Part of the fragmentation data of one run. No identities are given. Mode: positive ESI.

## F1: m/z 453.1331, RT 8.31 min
strong (>30%): 413.183 371.255
medium (5-30%): 414.189 273.026 251.046 419.331 199.101 411.904 165.096 305.240 217.157 317.166 369.229 423.186 450.267 282.949 121.096 167.047 375.258 384.235 314.853 319.263

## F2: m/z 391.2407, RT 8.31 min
strong (>30%): 251.046
medium (5-30%): 389.266 252.050 259.205 153.067 269.059 287.890 95.045 149.023 253.052 99.049 157.066 235.129 123.116 389.730 215.024 338.248 107.083 233.034 295.297 371.239 152.060

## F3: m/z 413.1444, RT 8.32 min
strong (>30%): 273.029
medium (5-30%): 411.324 352.284 274.032 411.198 291.041 331.262
weak (<5%): 282.156 393.277 151.146 349.128 273.076 341.229 356.720 173.095 145.099 396.234 219.140 268.894 393.361 257.232 269.240

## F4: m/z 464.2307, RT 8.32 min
strong (>30%): 462.273 387.114 262.934 461.217 155.105 232.100 137.093 460.012 173.090 213.144 390.217 175.077 363.247 431.274 448.348 183.064 234.068 242.285 259.942 401.164 215.252 357.137

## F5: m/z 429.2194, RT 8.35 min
strong (>30%): 347.252
medium (5-30%): 348.257 226.951 427.183 427.241 329.238 367.215 302.146 427.286 341.192 317.130 251.045 391.322 383.677 173.008 310.661 395.188 397.236 219.007 230.940 138.087 344.061

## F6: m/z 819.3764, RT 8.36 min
strong (>30%): 429.259 430.262 347.253 429.175 427.179
medium (5-30%): 413.185 431.262 430.180 428.184 348.258 167.106 408.172 816.516 273.030 195.006 462.297 669.816 279.192 318.138 369.193 468.366 414.195

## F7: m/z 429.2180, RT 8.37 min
strong (>30%): 347.255
medium (5-30%): 348.258 226.949 349.266 427.181
weak (<5%): 427.245 301.144 119.085 367.218 123.118

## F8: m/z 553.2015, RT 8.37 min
strong (>30%): 551.361 419.192 324.998 193.002 484.312 359.174 497.501 223.072 383.264 157.081 190.089 252.041 375.282 315.212 533.293 230.095 537.390 332.904 367.212 349.195
medium (5-30%): 551.297

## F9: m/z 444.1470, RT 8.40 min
strong (>30%): 442.192 362.265
medium (5-30%): 363.270 442.260 441.257
weak (<5%): 442.337 441.769

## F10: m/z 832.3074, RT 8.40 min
strong (>30%): 442.191 362.264 444.191
medium (5-30%): 443.196 445.193 427.240 363.270
weak (<5%): 441.299 829.557 441.271 220.931 216.010 165.973 413.168 218.000 227.201 273.046 226.955 294.246 123.063 364.267 497.359

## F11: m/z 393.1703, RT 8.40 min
strong (>30%): 251.046
medium (5-30%): 252.050 153.069 175.012 233.034
weak (<5%): 253.053 291.194 273.231 89.034 215.031 312.259 152.056 194.953 355.123 149.023 252.177 391.278 177.171 231.997 307.189 132.985 257.219

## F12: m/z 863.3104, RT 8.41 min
strong (>30%): 442.191 444.189 362.266 443.195
medium (5-30%): 445.191 363.267 446.188 220.128
weak (<5%): 859.538 242.827 277.199 222.108 305.183 195.167 177.155 366.283 320.866 447.927 477.396 189.053

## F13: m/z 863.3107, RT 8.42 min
strong (>30%): 444.189 442.191 362.265
medium (5-30%): 443.192 445.193 363.269 334.233
weak (<5%): 446.189 217.995

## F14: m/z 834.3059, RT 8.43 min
strong (>30%): 444.189 362.266 442.189
medium (5-30%): 445.194 443.191 363.268 364.273 273.029 233.150 446.195 334.232
weak (<5%): 413.186 222.107 216.002 226.950 333.228 241.218 324.216

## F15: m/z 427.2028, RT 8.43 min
strong (>30%): 347.251
medium (5-30%): 348.259 95.084 223.134 316.995 386.195 385.230 278.053 292.217 333.205 215.182 226.950 309.265 231.086 264.155 208.188 311.312 401.024 193.849 425.224 349.238 409.310

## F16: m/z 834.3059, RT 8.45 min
strong (>30%): 444.189 442.192 362.266
medium (5-30%): 363.267 443.194 445.192 413.190 334.233 333.222 446.204 177.159 427.251 215.995 398.145 222.109
weak (<5%): 364.264 337.114 427.185 723.473 414.197 441.252 455.059

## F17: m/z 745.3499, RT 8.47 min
strong (>30%): 355.226 413.186
medium (5-30%): 356.227 414.185 357.224 273.035 415.310 413.262 245.158 161.020
weak (<5%): 331.233 418.231 437.178 351.321 287.161 417.185 513.385 452.189 569.814 233.256 347.258 321.150

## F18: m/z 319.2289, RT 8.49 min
strong (>30%): 289.164 224.119 279.183 299.231 93.072 268.877 220.004 268.975 276.027 161.964 283.206 253.189 297.691 303.212 170.157 182.160 225.127 279.223 317.208

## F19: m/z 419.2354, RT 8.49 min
strong (>30%): 149.025 355.221 148.002 287.276 298.292 227.060 331.222 417.175 336.274 385.378 402.201 419.232 283.166 295.016 339.291 358.183 146.982 191.102 417.409 227.138 258.891 349.177

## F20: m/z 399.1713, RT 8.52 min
strong (>30%): 397.304 305.214
medium (5-30%): 379.300 311.230 354.888 151.131 156.137 356.337 358.153 371.235 214.170 130.996 277.805 375.205 319.269 334.948 273.152 281.198 283.267 381.317 111.116 216.099

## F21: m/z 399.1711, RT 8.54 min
strong (>30%): 397.306 381.315 397.231 109.061 321.231 231.171 297.245 107.965 268.147 337.205
medium (5-30%): 203.110 251.049 255.210 107.076 199.068 327.265 194.162 238.165 344.213 319.231 109.101 253.148

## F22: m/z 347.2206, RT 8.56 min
strong (>30%): 345.244 247.100 345.183 149.096 117.069 95.082 123.114 135.118 283.890 286.305 201.161 329.298 134.102 257.191 259.179 251.243 330.025 291.177 287.148 330.259 119.081 122.103

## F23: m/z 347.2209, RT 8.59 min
strong (>30%): 345.151 303.223 345.250 258.257 135.120 325.946 296.679 211.153 118.059 332.262 345.092 301.216 303.265 327.251 345.284 326.657 340.149 153.077 328.180 306.276 345.223 285.280

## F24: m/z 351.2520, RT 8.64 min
strong (>30%): 349.184 333.274
medium (5-30%): 349.258 334.277 345.232 303.221 107.048 273.158 308.212 157.126 330.654 221.947 291.316 209.114 276.113 311.152 311.296 348.849 157.086 120.088 265.233 279.236

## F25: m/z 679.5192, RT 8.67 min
strong (>30%): 351.285 352.288
medium (5-30%): 677.401 353.299 677.474 204.132 335.148 512.925 535.326 195.175 322.196 349.229 531.250 269.096 351.422 266.089 339.273 259.000 506.202 301.220 329.205 347.256

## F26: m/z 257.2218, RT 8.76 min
strong (>30%): 103.074 159.135 117.089 131.108 153.126 139.113 187.165 177.144 150.122 195.174 163.146 93.074 97.103 115.115 104.083 237.223 123.079 125.100 137.129 193.126 95.085 185.142

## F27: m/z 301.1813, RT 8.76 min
strong (>30%): 258.251 240.239 257.245 258.281 259.247 259.297 283.172 277.271 139.113 180.189 249.193 284.198 263.169 164.146 73.935 123.116 188.168 239.232 276.263 299.128 199.058 253.217

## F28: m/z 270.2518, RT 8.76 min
strong (>30%): 216.181 169.046 228.092 186.871 163.059

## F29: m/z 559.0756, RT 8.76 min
strong (>30%): 301.211
medium (5-30%): 302.211 231.101 299.063 557.374 267.196 465.327 402.228 557.329 304.162 431.237 224.062 284.755 301.265 433.090 539.315 555.270
weak (<5%): 331.149 413.313 495.289 184.888 226.047

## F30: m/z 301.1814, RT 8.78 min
strong (>30%): 257.244 258.248 240.240 110.107 283.270
medium (5-30%): 249.156 207.167 104.079 135.134 184.882 237.217 170.204 95.083 159.132 163.145 141.160 112.119 97.092 221.215 238.226 275.255 189.163

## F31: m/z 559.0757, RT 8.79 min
strong (>30%): 301.210
medium (5-30%): 302.215 173.082 301.064 429.222
weak (<5%): 304.818 302.291 483.125 525.387 202.087 239.124 397.200 347.186 490.130 315.152 170.077 174.028 557.336 154.127 303.211 390.217 342.236

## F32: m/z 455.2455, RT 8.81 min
strong (>30%): 412.295 453.233 272.052 413.265 453.307 292.231 419.249 373.258 422.490 413.187 251.290 348.256 361.255 239.140 452.794 104.864 394.339 453.392 194.140 327.161 394.209 183.064

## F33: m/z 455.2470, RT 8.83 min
strong (>30%): 336.210 453.312 307.249 452.309 109.101 374.275 291.239 337.213 357.243 373.271 338.991 383.175 147.079 377.259 125.136 273.142 344.283 435.264 414.293 129.068 350.178 413.186

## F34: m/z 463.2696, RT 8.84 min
strong (>30%): 461.324 250.096 444.355 233.071 400.209 439.240 170.958 167.124 242.284 460.885 247.235 240.274 365.180 195.003 341.284 257.255 288.039 407.309 461.255 195.064 379.244 335.288

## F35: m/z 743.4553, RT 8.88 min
strong (>30%): 383.257
medium (5-30%): 384.262 385.252 741.395 386.741
weak (<5%): 351.261 279.179 315.074 321.124 362.136 386.266 275.102 237.122 369.113 433.232 385.202 249.146 337.267 181.077 390.268 427.229 321.852

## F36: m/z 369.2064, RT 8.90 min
strong (>30%): 327.259 367.202 301.213 302.216 174.117 209.157 305.796 353.664 184.888 178.968 225.112 326.316 192.130 335.221 223.170 241.274 288.255 291.986 296.230 151.146 271.071 350.274

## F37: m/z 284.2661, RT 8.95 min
strong (>30%): 247.242 265.249 163.145 266.249 109.099 191.179 143.104 165.172 111.081 153.128 209.187 149.131 198.946 97.067 178.168 238.131 281.151 125.100 169.059 199.207 106.076 215.188

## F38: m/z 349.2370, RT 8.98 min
strong (>30%): 347.253
medium (5-30%): 305.248 312.122 262.195 347.135 184.891 331.305 157.048 315.230 133.104 201.129 266.166 347.424 215.176 119.085 347.293 237.184 295.173 313.283 347.346 281.278 309.897

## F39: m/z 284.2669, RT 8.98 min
strong (>30%): 265.250 247.236 157.156 102.091 111.116 207.173 163.156 171.150 121.100 123.116 143.103 139.111 200.171 224.202 239.143 208.194 133.099 177.165 195.175 116.078 150.132 191.179

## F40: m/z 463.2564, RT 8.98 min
strong (>30%): 336.182 461.122 173.103 338.174 204.146 353.196 407.356 427.185 446.374 161.068 397.220 129.982 175.074 272.159 301.275 187.148 239.996 354.180 235.208 445.327 461.328 220.016

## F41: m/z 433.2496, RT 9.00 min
strong (>30%): 349.271 350.274 226.953 431.193
medium (5-30%): 351.271 431.301 430.392 415.251 299.200 359.102 318.868 339.276 140.997 261.079 388.250 233.132 319.181 330.173 427.263 159.077 270.861 328.230

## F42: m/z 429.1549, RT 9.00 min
strong (>30%): 349.269
medium (5-30%): 226.946 350.274 427.193 311.292 333.246 427.307 97.098 137.057 259.214 427.255 221.130 161.132 381.315 310.279 398.808 175.145 371.257 216.147 309.278 367.222 111.114

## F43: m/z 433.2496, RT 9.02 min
strong (>30%): 349.272 226.952 350.270
medium (5-30%): 431.187 311.286 158.959 155.068 224.164 141.132 169.082 165.093 151.148 431.266 128.149 177.110 320.858 349.156 303.126 139.153 150.025 167.037 315.223

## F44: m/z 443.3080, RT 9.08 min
strong (>30%): 383.288 441.254 173.132 365.285 109.064 91.055 239.195 97.065 425.320 222.232 441.758 107.084 204.183 95.085 361.270 191.166 384.291 428.374 148.126 151.146 441.324
medium (5-30%): 323.225

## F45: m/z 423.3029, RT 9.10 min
strong (>30%): 420.757 405.330 226.901 421.232 381.303 171.111 421.280 221.112 229.160 323.264 157.101 421.350 379.208 217.200 297.260 420.267 163.115 252.054 346.320 360.223 109.101 147.120

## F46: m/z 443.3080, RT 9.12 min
strong (>30%): 383.293 409.346 109.063 441.317 97.064 441.215 175.150 201.161 441.260
medium (5-30%): 441.764 161.130 231.171 109.100 187.145 272.202 205.194 98.067 255.213 341.234 299.242 137.132 158.965

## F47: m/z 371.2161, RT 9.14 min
strong (>30%): 327.263 368.315 328.269 305.159 369.308 369.186 340.704 91.057 291.262 268.180 165.014 219.102
medium (5-30%): 283.260 301.210 315.223 369.267 155.107 109.101 145.066 290.085 152.148 301.175

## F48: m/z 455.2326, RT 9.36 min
strong (>30%): 453.332 173.074 453.305 265.197 401.223 437.332 327.071 207.133 172.128 184.896 370.181 452.804 367.140 317.963 452.300 452.761 375.282 289.100 398.272 424.340 435.333 357.163

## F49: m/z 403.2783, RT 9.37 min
strong (>30%): 143.143 383.167 302.216 383.321 160.131 374.277 143.082 401.218 184.891 226.964 338.138 384.325 133.086 288.221 356.333 401.338 229.157 339.097 177.015 200.949 401.287 400.316

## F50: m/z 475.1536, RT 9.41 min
strong (>30%): 473.343 473.209 390.301 107.047 473.103 473.263 185.151 401.105
medium (5-30%): 149.062 225.014 403.199 168.062 270.974 422.208 431.824 165.057 271.130 239.131 199.157 390.347 459.313 459.351

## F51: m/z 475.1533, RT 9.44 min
strong (>30%): 473.223 472.221 473.341 391.298
medium (5-30%): 135.000 283.257 472.364 390.293 408.305 321.318 275.168 403.219 226.955 339.383 165.167 413.322 472.478 109.097 145.097 144.073 175.114 206.121

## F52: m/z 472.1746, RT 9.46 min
strong (>30%): 470.221
medium (5-30%): 390.298 391.304 453.217 469.288 469.391 265.961 470.277 441.277 470.334 470.389 301.134 469.535 327.076
weak (<5%): 165.088 266.969 470.542 172.110 222.102 441.771 267.155 155.147

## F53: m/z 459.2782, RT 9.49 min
strong (>30%): 457.318 457.364 366.253 153.001 201.113 395.661 241.924 181.104 291.229 421.322 457.397 254.143 179.067 247.138 138.055 306.179 318.255 416.200 439.316
medium (5-30%): 149.018 293.099 447.136

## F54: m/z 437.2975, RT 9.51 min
strong (>30%): 434.280 163.110 147.115 343.007 435.250 415.809 149.097 157.101 153.131 215.133 175.161 190.160 264.184 185.140 212.140 164.121 109.064 259.170 186.032 350.275 121.100 173.137

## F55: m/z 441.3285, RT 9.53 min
strong (>30%): 438.343 439.348 149.129 189.165 425.378 226.952 408.364 423.366 233.223 149.096 161.134 217.197 247.205 426.370 222.167 301.255 287.235 285.250 407.361
medium (5-30%): 135.120 439.247 201.124

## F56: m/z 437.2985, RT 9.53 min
strong (>30%): 213.132 187.151 435.300 173.129 401.328 419.328 227.143 123.044 159.113 175.080 155.070 258.226 287.236 311.160 123.114 169.100 389.306 299.176 303.230 397.245 215.136 399.258

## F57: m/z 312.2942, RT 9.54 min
strong (>30%): 275.281 168.981 139.988 270.106 310.133 310.203 100.073 310.305

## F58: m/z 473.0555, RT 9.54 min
strong (>30%): 471.103
medium (5-30%): 172.115 128.142 471.223 174.112 336.293 116.049 433.314 471.277 399.314 141.158 390.316 265.963 345.159 117.058 190.095 208.079 435.323 118.049 198.069 160.032 204.064

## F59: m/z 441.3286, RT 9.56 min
strong (>30%): 438.340 191.179 439.314 438.241 149.094 439.349 145.102 107.085 438.298 213.138 147.084 402.301 439.245 150.103 275.109 215.178 426.339 438.777 371.162 161.135 259.211 95.085

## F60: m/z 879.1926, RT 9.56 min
strong (>30%): 471.103 473.101
medium (5-30%): 472.104 172.115 474.104 475.097 286.034
weak (<5%): 173.116 287.043 467.309 226.944 268.017 459.322

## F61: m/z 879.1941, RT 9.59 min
strong (>30%): 471.102 473.101
medium (5-30%): 172.115 472.104 474.105 475.097 395.161 226.953 174.109 713.324 158.965 441.223 117.060 415.245 336.922 274.169 288.032 453.295 471.036 608.871 407.297 472.298

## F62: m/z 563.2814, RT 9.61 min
strong (>30%): 561.324 561.393 430.906 362.919 161.142 110.032 407.216 216.178 124.993 134.091 247.163 189.083 158.963 233.111 356.851 439.223 282.307 311.297 341.247 166.045 289.929 109.099

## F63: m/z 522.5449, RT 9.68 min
strong (>30%): 279.126 520.830 456.020 515.052 519.357 444.325 479.340 269.179 384.369 459.315 266.038 167.071 461.432 520.357 366.886 173.035 252.878 386.866 401.724 413.174 500.315 420.323

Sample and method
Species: Cyanobacteria
Mass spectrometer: maXis
Preparation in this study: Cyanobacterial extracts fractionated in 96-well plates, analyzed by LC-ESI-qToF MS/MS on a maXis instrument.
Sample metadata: method: LC-ESI-qToF MS/MS, maXis
Data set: Cyanobacteria
